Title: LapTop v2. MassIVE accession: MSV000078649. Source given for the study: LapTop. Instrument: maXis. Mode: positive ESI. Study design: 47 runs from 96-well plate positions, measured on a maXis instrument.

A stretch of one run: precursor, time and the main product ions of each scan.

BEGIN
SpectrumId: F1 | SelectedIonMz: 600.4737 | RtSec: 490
Ion m/z,RA
115.1132,20
173.1543,58
214.1540,29
231.1976,21
317.1725,86
344.2239,20
345.2044,100
346.2045,39
369.2587,21
445.3213,22
597.4027,22
597.4453,20
598.3235,21
598.4404,33
END

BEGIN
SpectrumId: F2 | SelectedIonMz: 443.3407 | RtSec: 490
Ion m/z,RA
64.9653,56
119.0835,63
145.1091,45
161.1553,47
171.1169,73
183.1011,46
307.2625,60
315.1660,46
316.3073,54
359.8351,73
425.3825,47
440.3048,53
441.2893,100
441.3518,49
END

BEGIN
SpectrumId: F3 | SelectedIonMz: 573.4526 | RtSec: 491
Ion m/z,RA
317.1722,100
318.1752,20
571.4509,4
END

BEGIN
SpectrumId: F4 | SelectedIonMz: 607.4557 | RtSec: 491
Ion m/z,RA
111.0490,31
181.9403,28
211.0641,32
265.1510,31
331.2020,29
349.2375,31
452.3442,30
469.3259,31
495.2921,91
503.3281,41
604.4231,29
605.0197,30
605.4096,100
605.4617,32
END

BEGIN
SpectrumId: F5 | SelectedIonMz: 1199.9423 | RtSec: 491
Ion m/z,RA
129.9878,47
173.1283,52
226.9546,69
266.9672,62
362.9208,45
389.2271,54
410.7571,44
470.3164,55
477.2664,45
502.0709,45
574.4062,45
661.4824,45
688.5113,45
1197.8340,100
END

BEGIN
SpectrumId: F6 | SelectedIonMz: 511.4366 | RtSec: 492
Ion m/z,RA
133.1033,62
138.9921,57
175.1410,56
293.7294,64
315.1937,56
329.2321,54
335.2742,71
365.0818,60
441.3245,80
443.3148,57
463.3774,57
473.3098,65
509.3709,100
509.8494,62
END

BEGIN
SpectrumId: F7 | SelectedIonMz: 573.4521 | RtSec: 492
Ion m/z,RA
317.1724,100
318.1742,19
319.1849,8
END

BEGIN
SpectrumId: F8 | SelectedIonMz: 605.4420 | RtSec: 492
Ion m/z,RA
161.0604,63
225.0762,100
301.1906,51
317.1780,37
319.1849,49
321.1305,52
345.2007,42
348.1976,38
470.3267,48
493.2733,68
535.4037,47
545.3798,86
602.4363,91
603.4269,64
END

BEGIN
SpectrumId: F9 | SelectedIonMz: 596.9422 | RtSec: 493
Ion m/z,RA
158.9612,5
173.1560,5
277.1752,6
315.1637,5
317.1721,100
318.1773,17
341.1742,6
573.4095,5
593.2015,4
593.4246,6
593.4695,5
594.4371,9
595.4380,10
END

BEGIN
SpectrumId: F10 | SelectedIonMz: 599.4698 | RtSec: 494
Ion m/z,RA
291.1890,7
317.1702,100
318.1780,19
319.1852,12
333.1597,8
343.1985,8
347.2214,6
387.2719,7
531.4177,7
561.4264,6
596.3947,21
596.8962,13
597.4114,15
597.9004,7
END

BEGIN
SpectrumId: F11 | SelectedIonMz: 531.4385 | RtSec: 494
Ion m/z,RA
65.0213,5
134.1078,4
158.9663,5
214.1608,5
226.9530,5
261.1423,17
275.1222,7
275.1624,100
276.1670,39
339.1999,5
378.3002,4
515.0532,5
529.3728,13
529.4080,11
END

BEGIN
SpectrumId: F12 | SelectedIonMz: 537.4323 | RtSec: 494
Ion m/z,RA
81.0789,33
261.1122,40
280.2817,32
294.8107,30
341.4045,32
363.4460,37
365.4428,29
371.8150,30
471.3777,45
472.3862,31
508.9203,32
534.4167,43
535.3319,50
535.3928,100
END

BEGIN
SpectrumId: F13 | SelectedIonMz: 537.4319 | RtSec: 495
Ion m/z,RA
117.0694,13
157.0965,12
242.9533,12
266.7042,13
273.1402,16
282.2796,12
369.2134,12
409.0824,13
409.1387,14
431.1887,14
471.1364,13
471.3527,32
521.0460,13
535.4009,100
END

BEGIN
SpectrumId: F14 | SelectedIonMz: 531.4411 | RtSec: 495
Ion m/z,RA
99.0808,10
131.0854,9
158.9689,10
220.8710,11
249.1512,17
275.1615,100
276.1610,33
280.2752,9
292.1944,9
318.7910,9
355.2699,9
392.6952,9
528.4478,9
529.3799,17
END

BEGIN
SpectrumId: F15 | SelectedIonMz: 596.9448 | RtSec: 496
Ion m/z,RA
295.1866,9
305.1707,5
317.1703,100
317.2213,8
343.1804,7
345.2023,14
491.3637,10
515.3649,5
573.3901,6
593.4543,9
594.3827,7
594.4167,11
594.9279,6
595.4378,21
END

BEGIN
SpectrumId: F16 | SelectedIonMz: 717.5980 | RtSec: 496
Ion m/z,RA
163.1479,23
231.1362,23
333.1765,35
361.2316,24
433.2214,23
461.2841,26
561.4233,30
703.4843,28
714.4639,23
714.5234,30
715.0281,44
715.5307,100
715.6445,36
715.9519,24
END

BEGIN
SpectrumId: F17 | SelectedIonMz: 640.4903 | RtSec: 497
Ion m/z,RA
265.9669,52
383.2264,48
385.2356,58
387.2416,45
411.3552,66
574.4204,58
575.3638,58
575.4695,60
609.9406,42
637.4512,53
637.5229,68
638.4402,100
638.5085,71
638.9484,47
END

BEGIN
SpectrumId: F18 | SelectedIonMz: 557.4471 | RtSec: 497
Ion m/z,RA
105.0347,12
111.0406,12
182.8937,12
261.1493,37
272.8477,13
275.1616,100
276.1651,41
277.1371,13
277.1612,12
299.1705,36
305.1712,37
387.8003,13
554.3668,18
555.4144,54
END

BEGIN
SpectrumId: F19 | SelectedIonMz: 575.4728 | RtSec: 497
Ion m/z,RA
139.0812,5
173.0211,6
191.0303,20
240.9610,7
317.1717,100
318.1756,18
319.1874,32
320.1885,7
399.1723,5
471.3391,6
507.1634,5
535.3689,5
572.4409,5
573.4166,31
END

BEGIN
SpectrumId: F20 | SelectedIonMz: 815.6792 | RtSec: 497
Ion m/z,RA
222.1762,50
229.9556,53
301.1266,69
389.2585,48
531.3257,64
562.3484,55
587.3560,64
751.4925,49
787.3105,47
812.5432,52
812.8874,52
812.9260,69
813.5676,100
813.6092,96
END

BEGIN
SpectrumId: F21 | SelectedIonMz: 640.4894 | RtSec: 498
Ion m/z,RA
209.0754,58
331.1855,34
383.2205,51
385.2379,48
411.3659,47
479.8388,31
537.3921,45
545.5530,31
582.4169,37
623.9134,30
637.4665,81
637.5406,50
638.4429,100
638.9280,61
END

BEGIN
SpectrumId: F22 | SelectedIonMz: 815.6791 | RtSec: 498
Ion m/z,RA
91.0611,36
130.0082,37
226.9489,37
433.1977,46
445.2416,37
473.3259,38
513.3397,56
561.3475,44
615.4880,42
617.9572,36
627.6443,36
705.8069,36
738.7527,39
813.5779,100
END

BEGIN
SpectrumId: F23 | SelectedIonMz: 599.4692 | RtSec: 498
Ion m/z,RA
125.0656,5
163.0413,5
164.1528,6
167.1087,6
315.1571,6
317.1727,100
318.1773,34
319.1800,6
345.2023,21
347.2123,9
455.3605,6
596.3984,8
596.4467,7
597.4279,12
END

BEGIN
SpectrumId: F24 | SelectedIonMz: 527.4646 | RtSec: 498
Ion m/z,RA
187.1457,43
201.1301,41
234.0933,39
236.1973,35
275.1603,39
355.2847,37
385.4035,42
457.3283,100
458.3206,47
474.4699,37
479.3380,41
482.9147,43
513.3397,39
525.4092,91
END

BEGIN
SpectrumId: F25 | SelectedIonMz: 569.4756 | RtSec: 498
Ion m/z,RA
142.1608,36
195.1180,46
204.0397,36
221.8384,42
225.2158,39
226.9546,76
258.9893,39
261.1476,36
314.1355,39
317.1711,100
318.1769,42
319.1815,36
364.3830,37
567.4168,46
END

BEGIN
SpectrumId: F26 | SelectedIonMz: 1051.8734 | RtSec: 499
Ion m/z,RA
535.3970,4
537.3924,100
537.4727,5
538.3962,44
539.3916,11
540.3929,5
END

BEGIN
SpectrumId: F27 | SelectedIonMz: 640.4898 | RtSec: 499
Ion m/z,RA
145.1018,30
211.0960,33
385.2350,100
386.2193,25
386.2420,31
411.3654,25
637.4526,34
637.5270,24
637.5661,23
637.9377,25
638.4284,28
638.4742,42
638.5117,30
638.9400,36
END

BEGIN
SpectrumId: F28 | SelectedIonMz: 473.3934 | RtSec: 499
Ion m/z,RA
119.0855,72
172.8590,86
270.0172,77
274.7662,58
275.1553,63
328.1432,70
382.3764,67
399.1964,68
405.2464,91
411.3257,81
443.2091,58
471.2184,58
471.2486,70
471.3457,100
END

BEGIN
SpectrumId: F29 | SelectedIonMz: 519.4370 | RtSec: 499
Ion m/z,RA
123.1185,7
158.9664,8
183.1225,7
184.8893,7
233.0661,8
233.1150,100
234.1165,11
235.1312,75
236.1369,15
251.1232,7
262.1449,7
408.2382,8
517.3848,16
517.4753,7
END

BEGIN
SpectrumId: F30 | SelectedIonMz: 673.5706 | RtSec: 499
Ion m/z,RA
317.1760,15
415.2199,20
417.2222,66
418.2260,25
419.2385,19
537.3965,39
640.4418,97
640.9413,100
641.4481,16
641.9511,18
642.4512,22
670.5299,16
670.9606,17
671.5045,48
END

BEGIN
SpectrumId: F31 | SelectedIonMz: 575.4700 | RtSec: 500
Ion m/z,RA
117.0694,6
158.1126,6
240.9613,8
267.2826,6
273.1469,5
301.1781,6
316.9970,6
317.1701,19
317.2109,7
319.1881,100
320.1902,20
505.3928,6
572.4066,17
573.4108,31
END

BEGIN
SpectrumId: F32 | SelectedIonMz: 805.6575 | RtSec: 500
Ion m/z,RA
226.9546,23
447.2787,26
471.3389,25
489.3405,31
490.3426,37
520.2852,24
527.3350,21
537.3784,30
537.4185,19
547.3559,24
802.0633,25
802.5376,20
803.0399,43
803.5821,100
END

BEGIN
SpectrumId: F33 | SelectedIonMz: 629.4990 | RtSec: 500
Ion m/z,RA
115.1122,31
173.1509,68
174.1614,30
185.1381,30
345.1993,97
347.2182,39
375.2151,33
429.2808,34
563.4137,30
594.4310,27
608.7485,28
626.4194,45
626.9374,29
627.4697,100
END

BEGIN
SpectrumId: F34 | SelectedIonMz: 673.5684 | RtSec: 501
Ion m/z,RA
223.0978,13
249.1094,11
347.2175,11
359.2113,11
388.2234,10
415.2107,15
417.2250,18
418.2313,15
419.2404,12
537.4066,11
640.4419,88
640.9460,100
641.4432,39
671.5045,31
END

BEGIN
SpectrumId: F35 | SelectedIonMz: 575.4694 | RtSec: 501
Ion m/z,RA
107.0867,5
168.9388,11
209.0755,5
240.9572,8
289.1837,8
292.1938,6
301.1796,7
302.1918,6
317.1666,6
319.1864,100
320.1927,21
321.2205,6
452.3104,8
573.4046,21
END

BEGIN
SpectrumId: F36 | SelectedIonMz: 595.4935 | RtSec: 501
Ion m/z,RA
101.0981,32
111.1182,25
151.1544,38
226.9560,24
308.1655,24
313.1971,51
317.1621,52
342.2061,28
406.3093,30
457.3199,53
592.4257,37
592.4658,51
593.4159,100
593.9432,44
END

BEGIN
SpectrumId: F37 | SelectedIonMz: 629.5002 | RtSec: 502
Ion m/z,RA
115.1146,28
117.0953,29
173.1535,64
214.1545,30
231.2010,40
243.1763,46
313.1957,32
345.1996,60
371.2323,50
429.2696,30
625.9213,39
626.4521,43
626.9459,27
627.4693,100
END

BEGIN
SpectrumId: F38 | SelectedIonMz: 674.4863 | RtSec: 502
Ion m/z,RA
129.9900,6
226.9518,6
265.9602,8
318.1744,5
391.2466,5
417.2228,11
419.2314,8
473.3648,7
639.9407,5
640.4432,100
640.9461,63
641.4459,29
671.4964,20
672.4993,15
END

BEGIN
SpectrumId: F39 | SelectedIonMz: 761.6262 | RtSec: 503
Ion m/z,RA
129.9864,17
226.9542,15
357.2679,20
401.2896,44
445.3111,45
446.3038,17
489.3345,17
503.2974,27
504.2965,17
757.5409,17
758.5331,41
759.0830,20
759.4706,21
759.5540,100
END

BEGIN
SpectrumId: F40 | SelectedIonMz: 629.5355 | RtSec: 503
Ion m/z,RA
319.1846,20
345.2032,30
346.1998,18
369.2579,35
371.2386,34
373.2431,19
375.2171,23
377.2213,20
429.2791,27
429.3081,16
445.3234,20
603.9349,23
626.9127,19
627.4723,100
END

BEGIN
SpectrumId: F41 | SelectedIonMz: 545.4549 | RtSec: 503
Ion m/z,RA
165.1046,6
199.0853,6
201.1670,6
233.1148,6
261.1458,100
262.1554,19
290.2704,6
291.1915,8
391.1010,6
401.3091,5
485.3680,7
521.9363,6
543.4009,7
543.4166,7
END

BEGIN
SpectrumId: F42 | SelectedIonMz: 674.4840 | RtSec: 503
Ion m/z,RA
226.9561,10
265.9600,6
317.1735,6
363.2189,5
417.2232,11
419.2508,5
640.4458,100
640.9462,69
641.4491,24
641.9512,10
671.5095,16
672.4981,16
674.4745,22
674.4839,12
END

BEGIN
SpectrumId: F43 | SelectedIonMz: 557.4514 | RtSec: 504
Ion m/z,RA
109.0631,13
119.0857,12
135.0029,12
291.1655,16
301.1770,100
302.1795,31
303.1887,47
304.1917,16
305.8591,12
485.3347,14
486.4832,13
554.4657,12
555.4118,26
555.4195,17
END

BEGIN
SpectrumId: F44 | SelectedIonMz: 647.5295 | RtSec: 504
Ion m/z,RA
335.1858,27
335.2218,41
337.2298,25
337.2655,20
361.2470,19
389.2381,80
389.2980,19
391.2391,42
392.2630,29
402.2338,18
404.2304,19
644.4146,18
644.4889,24
645.4668,100
END

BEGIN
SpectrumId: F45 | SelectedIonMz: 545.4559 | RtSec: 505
Ion m/z,RA
261.1463,100
262.1476,18
263.1558,5
543.4027,7
END

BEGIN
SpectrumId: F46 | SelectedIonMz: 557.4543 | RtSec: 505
Ion m/z,RA
93.0665,9
119.0834,10
143.0824,10
161.1022,9
275.1653,13
299.1644,16
301.1775,100
302.1878,20
303.1932,10
331.2306,9
471.3525,9
489.9324,9
555.4133,19
555.5151,11
END

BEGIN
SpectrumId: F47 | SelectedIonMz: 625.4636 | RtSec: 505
Ion m/z,RA
173.1506,49
215.0292,29
217.0879,32
226.9564,38
283.2562,37
301.1933,35
302.1711,38
313.1953,43
345.1933,29
557.4161,45
622.4429,50
623.4415,100
623.4749,86
623.9339,32
END

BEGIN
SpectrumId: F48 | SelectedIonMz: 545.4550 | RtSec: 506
Ion m/z,RA
81.0412,6
95.0838,6
130.0830,7
145.0968,8
161.0161,6
229.8137,9
261.1448,100
262.1476,21
262.1518,13
289.1757,12
290.1818,6
370.3437,6
417.2995,8
471.3732,7
END

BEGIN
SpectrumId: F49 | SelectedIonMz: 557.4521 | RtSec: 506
Ion m/z,RA
129.9832,11
189.0984,10
273.1859,10
275.1627,12
284.1603,11
301.1765,100
302.1807,29
373.3539,12
513.3303,10
527.3145,12
527.3557,11
554.5526,10
555.3716,17
555.4218,27
END

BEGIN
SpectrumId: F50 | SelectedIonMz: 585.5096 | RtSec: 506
Ion m/z,RA
233.1113,35
293.1125,21
301.1388,22
301.1750,100
302.1848,46
303.2246,22
317.1760,61
318.1692,34
331.2180,30
496.8442,22
520.4191,23
582.4340,32
583.3217,30
583.4592,87
END

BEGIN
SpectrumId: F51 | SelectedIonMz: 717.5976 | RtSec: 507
Ion m/z,RA
317.1311,22
357.2600,32
358.2674,26
401.2835,50
401.3296,40
431.2785,32
433.2158,27
435.2590,36
445.3090,47
461.2468,28
461.3191,43
489.3199,23
714.5173,35
715.5338,100
END

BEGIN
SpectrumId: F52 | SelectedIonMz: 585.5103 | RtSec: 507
Ion m/z,RA
103.0852,16
125.0589,25
301.1447,16
301.1757,30
312.1788,17
313.1880,19
317.1706,49
319.1768,16
331.2253,23
391.3050,17
418.6616,17
505.4136,15
583.3854,15
583.4462,100
END

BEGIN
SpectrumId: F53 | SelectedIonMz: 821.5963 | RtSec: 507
Ion m/z,RA
259.0948,42
284.1836,50
306.9064,35
495.2878,55
563.3514,68
569.3480,35
647.5629,38
709.4082,81
817.5623,47
818.5356,35
818.6621,35
819.4644,41
819.5535,56
819.5934,100
END

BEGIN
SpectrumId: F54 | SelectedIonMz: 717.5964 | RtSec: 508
Ion m/z,RA
138.1259,48
153.1461,33
357.2626,34
362.9229,46
402.2971,35
431.2773,58
431.3329,48
445.3177,44
463.2745,35
489.3366,64
704.7082,40
713.4860,55
713.9895,67
715.5232,100
END

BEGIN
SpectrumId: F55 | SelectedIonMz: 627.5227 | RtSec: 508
Ion m/z,RA
91.0535,27
95.9429,28
227.0997,27
314.2044,45
315.8683,28
345.2011,63
347.2135,100
369.2043,37
373.1965,34
545.3903,32
625.4174,82
625.4490,44
625.4982,59
625.9343,50
END

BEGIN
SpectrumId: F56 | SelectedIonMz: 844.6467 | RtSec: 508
Ion m/z,RA
226.9478,39
235.1410,26
265.9615,49
304.9794,23
587.3687,23
640.4525,27
739.4822,29
757.0738,26
801.8562,26
841.5698,100
841.6165,43
842.5848,59
842.6550,38
843.0812,41
END

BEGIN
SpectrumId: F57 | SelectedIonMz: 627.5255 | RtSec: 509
Ion m/z,RA
91.0593,37
101.0642,35
117.0717,31
197.1149,31
287.7385,31
319.1962,35
345.2036,94
346.2101,48
371.2360,47
512.8134,33
544.3839,31
602.4238,50
624.4261,69
625.4288,100
END

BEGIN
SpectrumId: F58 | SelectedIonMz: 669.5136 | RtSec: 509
Ion m/z,RA
226.9525,74
311.2950,29
389.2209,30
391.2477,31
413.2546,25
415.3230,25
640.4410,32
666.4526,45
666.4973,31
666.6461,31
667.4803,75
667.4875,100
667.5886,36
667.9506,82
END

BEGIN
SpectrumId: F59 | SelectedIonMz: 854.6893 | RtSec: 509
Ion m/z,RA
226.9541,100
317.1743,39
337.1911,39
345.1993,41
515.2435,40
554.8218,41
569.3541,51
581.4147,51
599.4199,41
600.3891,43
601.4356,65
850.5479,54
851.5421,57
851.6139,61
END

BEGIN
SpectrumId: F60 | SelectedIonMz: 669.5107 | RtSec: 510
Ion m/z,RA
129.9843,53
226.9512,100
265.9612,53
390.2249,50
391.2401,47
401.2245,55
413.2580,49
415.3168,57
417.2263,67
647.7667,57
665.4732,51
666.4697,55
667.4953,87
667.9576,91
END

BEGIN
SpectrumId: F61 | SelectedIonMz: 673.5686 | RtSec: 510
Ion m/z,RA
226.9475,13
265.1448,11
357.2621,22
391.2457,24
401.2830,19
415.2018,13
417.2216,26
640.4402,19
669.4661,18
669.9697,100
670.4733,63
670.5419,10
670.9648,31
671.5030,23
END

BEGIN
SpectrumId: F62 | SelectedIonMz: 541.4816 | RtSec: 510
Ion m/z,RA
96.0834,46
199.0377,65
235.1268,50
236.1641,43
257.0445,42
259.1288,47
261.1441,85
275.1952,49
406.7294,47
471.3226,70
471.3680,52
511.8099,49
529.2813,51
539.4316,100
END

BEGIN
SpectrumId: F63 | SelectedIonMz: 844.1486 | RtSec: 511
Ion m/z,RA
226.9503,77
257.2072,34
270.9693,47
469.9204,37
497.3798,36
498.9019,37
719.4776,31
808.0514,56
810.2362,38
840.5963,44
840.7126,37
841.5416,69
841.5928,100
841.9943,31
END

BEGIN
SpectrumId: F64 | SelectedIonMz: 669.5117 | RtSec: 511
Ion m/z,RA
265.9583,53
361.2320,33
362.9205,35
388.2567,37
401.2334,38
413.2632,49
417.2286,38
606.4397,42
647.7820,43
666.4736,35
666.5575,38
667.4725,100
667.5300,58
667.9456,42
END

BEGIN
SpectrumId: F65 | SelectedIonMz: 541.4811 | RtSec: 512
Ion m/z,RA
132.9865,86
195.1015,78
226.9652,70
231.0669,73
254.1069,76
256.2575,76
261.1518,89
282.2864,81
289.1777,73
318.1560,100
360.8466,84
413.4258,79
472.3676,76
539.4246,76
END

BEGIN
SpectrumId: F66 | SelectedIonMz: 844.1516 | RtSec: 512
Ion m/z,RA
226.9540,43
265.9566,56
401.9398,47
430.9188,37
503.3919,47
531.4026,34
587.3629,45
669.9694,34
840.5469,34
841.5901,100
841.8055,40
841.8978,59
842.5684,93
842.6231,38
END

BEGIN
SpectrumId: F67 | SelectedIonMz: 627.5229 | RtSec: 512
Ion m/z,RA
135.0923,66
219.0593,68
331.2178,78
343.1877,53
345.2016,89
347.2152,75
371.2404,100
373.2317,53
467.3846,57
557.4338,51
624.4489,69
625.4200,57
625.4843,71
625.4999,77
END

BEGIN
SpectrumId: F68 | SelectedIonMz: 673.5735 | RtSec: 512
Ion m/z,RA
129.9872,5
203.1037,4
235.1291,5
265.9650,4
391.2437,5
401.2853,4
417.2323,7
607.4434,4
669.4621,34
669.9666,92
670.4695,100
670.9673,35
671.0349,4
671.4703,18
END

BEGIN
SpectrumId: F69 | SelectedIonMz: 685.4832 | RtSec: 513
Ion m/z,RA
111.0385,34
226.9481,41
371.2400,43
377.2279,35
389.2372,34
401.2330,87
403.2479,100
405.2477,33
429.2668,39
431.2619,34
681.4885,41
681.5252,34
682.5392,33
682.5544,32
END

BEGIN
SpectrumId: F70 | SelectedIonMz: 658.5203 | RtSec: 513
Ion m/z,RA
117.0930,10
185.1330,12
214.1552,10
231.1945,12
317.1751,33
318.1764,10
377.2295,9
401.2298,100
402.2343,32
654.9639,9
655.4492,26
655.4802,12
656.4411,18
656.4759,14
END

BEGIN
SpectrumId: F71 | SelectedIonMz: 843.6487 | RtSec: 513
Ion m/z,RA
158.9677,52
226.9489,40
265.9610,100
362.9209,47
365.1371,40
431.9197,96
469.9175,42
702.8620,37
799.5662,48
838.0469,40
839.6913,39
840.6146,44
841.5742,71
841.6199,91
END

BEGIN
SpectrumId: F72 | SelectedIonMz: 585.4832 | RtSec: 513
Ion m/z,RA
109.0681,13
158.8109,14
170.1895,14
191.1825,15
217.7963,13
327.1845,22
328.2043,22
329.2093,100
330.2153,49
343.2073,14
412.3665,14
519.3948,14
582.4238,23
583.4537,45
END

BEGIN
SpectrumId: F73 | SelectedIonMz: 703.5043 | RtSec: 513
Ion m/z,RA
226.9527,29
294.9319,8
362.9280,12
430.9138,7
668.4554,9
669.4631,100
669.9659,64
670.4696,21
670.9642,16
699.5015,8
699.5223,8
701.4941,36
702.0029,9
703.5102,23
END

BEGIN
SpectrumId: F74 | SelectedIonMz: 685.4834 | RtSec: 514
Ion m/z,RA
361.2317,13
387.2587,15
401.1216,12
401.2292,100
402.2305,18
403.2438,87
404.2509,16
428.2494,12
429.2584,28
430.2668,27
619.4440,12
620.4537,15
683.4949,57
683.5345,19
END

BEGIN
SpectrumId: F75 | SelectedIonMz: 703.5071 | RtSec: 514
Ion m/z,RA
226.9520,22
265.9614,5
362.9246,10
607.3945,5
663.4556,10
668.4719,8
669.4675,100
669.9670,97
670.4694,45
670.9665,11
699.5314,7
700.5164,9
701.4933,26
703.4985,18
END

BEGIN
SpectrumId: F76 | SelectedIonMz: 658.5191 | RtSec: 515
Ion m/z,RA
173.1517,23
185.1334,27
214.1535,27
231.1935,16
243.1741,17
289.2420,17
317.1703,22
401.2306,100
402.2378,18
487.3066,19
654.9513,31
655.4451,51
655.4725,31
655.9407,16
END

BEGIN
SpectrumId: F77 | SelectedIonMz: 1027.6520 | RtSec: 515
Ion m/z,RA
158.9632,5
170.9973,4
226.9523,9
265.9610,8
365.1342,100
366.1397,15
515.3843,5
535.3320,5
685.4449,16
686.4382,5
1024.7828,5
1025.6824,7
1025.7356,7
END

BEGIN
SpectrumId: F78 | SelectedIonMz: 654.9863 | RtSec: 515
Ion m/z,RA
173.1558,24
185.1333,14
231.1933,14
239.1267,11
317.1771,22
371.2446,13
401.2303,100
402.2373,11
411.3700,11
452.9493,10
591.4645,10
614.4476,11
651.5141,10
652.5018,33
END

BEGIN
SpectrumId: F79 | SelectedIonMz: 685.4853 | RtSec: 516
Ion m/z,RA
173.0892,20
305.1743,21
401.2323,100
402.2343,44
403.2455,99
429.2727,23
430.2704,25
431.2760,22
615.4534,23
621.8789,22
681.5554,59
683.4810,35
683.4922,34
683.5488,35
END

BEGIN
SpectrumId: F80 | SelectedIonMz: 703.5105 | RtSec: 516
Ion m/z,RA
226.9520,14
417.2283,4
430.9140,10
495.2697,6
663.4503,6
669.4661,100
669.9669,55
670.4691,39
670.9707,13
700.5057,4
700.5392,4
701.5001,17
703.5145,10
END

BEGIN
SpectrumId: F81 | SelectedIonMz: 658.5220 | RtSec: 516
Ion m/z,RA
115.1128,23
125.9814,17
173.1533,28
317.1705,17
401.2310,100
403.2372,18
495.2704,13
551.3225,20
654.4370,16
654.9432,31
655.4546,38
655.9476,19
656.4491,13
656.4792,15
END

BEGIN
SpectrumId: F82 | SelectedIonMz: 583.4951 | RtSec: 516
Ion m/z,RA
142.9611,46
156.0937,56
243.9463,47
327.1944,84
328.2009,69
329.2080,100
330.2161,78
331.2160,46
429.3470,46
511.3820,46
580.3986,54
580.5999,53
581.4384,72
581.9005,45
END

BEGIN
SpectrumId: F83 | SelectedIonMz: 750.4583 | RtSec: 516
Ion m/z,RA
487.1743,13
669.4603,11
669.9897,11
685.4306,14
693.3484,15
694.3521,14
695.3438,11
696.3320,13
709.3790,100
710.3833,53
711.3782,66
712.3873,21
713.3740,15
748.5186,26
END

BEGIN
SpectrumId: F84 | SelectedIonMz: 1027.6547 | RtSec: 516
Ion m/z,RA
158.9622,5
226.9522,11
265.9620,4
362.2431,5
365.1365,100
366.1413,20
367.1392,11
367.1942,4
369.3041,5
685.4389,14
686.4445,7
END

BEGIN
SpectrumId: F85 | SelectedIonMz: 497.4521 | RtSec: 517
Ion m/z,RA
128.9583,36
129.9879,26
157.0267,27
158.9654,100
171.1143,28
205.2574,33
215.1085,36
243.2696,26
252.8846,30
271.2407,53
305.9146,30
306.7882,28
490.9318,25
495.3875,26
END

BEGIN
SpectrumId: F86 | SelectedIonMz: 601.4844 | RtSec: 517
Ion m/z,RA
129.9820,8
217.0868,7
226.9514,10
226.9740,7
233.1481,7
246.1751,7
252.7265,8
315.1474,9
317.1702,100
318.1785,21
319.1886,13
345.2014,7
347.2148,9
374.2078,8
END

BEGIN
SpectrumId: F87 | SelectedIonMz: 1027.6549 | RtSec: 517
Ion m/z,RA
226.9532,4
365.1359,100
366.1381,16
685.4359,13
686.4415,10
END

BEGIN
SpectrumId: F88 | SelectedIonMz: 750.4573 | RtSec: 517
Ion m/z,RA
331.1477,13
487.1797,15
669.4714,10
669.9666,11
685.4351,21
693.3478,30
694.3542,13
695.3493,18
709.3826,100
710.3865,51
711.3771,60
712.3784,34
713.3796,14
748.5107,21
END

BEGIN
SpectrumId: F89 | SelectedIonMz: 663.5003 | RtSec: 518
Ion m/z,RA
233.0736,30
251.0424,42
327.0794,84
383.1412,60
439.2053,77
440.2040,84
495.2635,100
496.2655,43
551.3268,51
607.3884,54
608.4037,39
660.4563,35
661.4438,39
661.5064,31
END

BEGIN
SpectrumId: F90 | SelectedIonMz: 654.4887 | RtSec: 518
Ion m/z,RA
214.1583,16
241.1035,12
255.1570,13
289.2396,14
317.1669,13
401.2287,100
402.2327,23
411.3648,19
628.0979,19
651.4950,62
652.4502,15
652.5053,41
652.9667,14
654.4966,60
END

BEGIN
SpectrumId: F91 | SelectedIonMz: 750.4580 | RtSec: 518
Ion m/z,RA
331.1469,10
387.2017,12
471.1518,11
488.1836,11
685.4374,19
693.3469,30
694.3491,20
695.3498,19
696.3475,14
709.3773,100
710.3851,56
711.3813,72
712.3848,25
748.5106,14
END
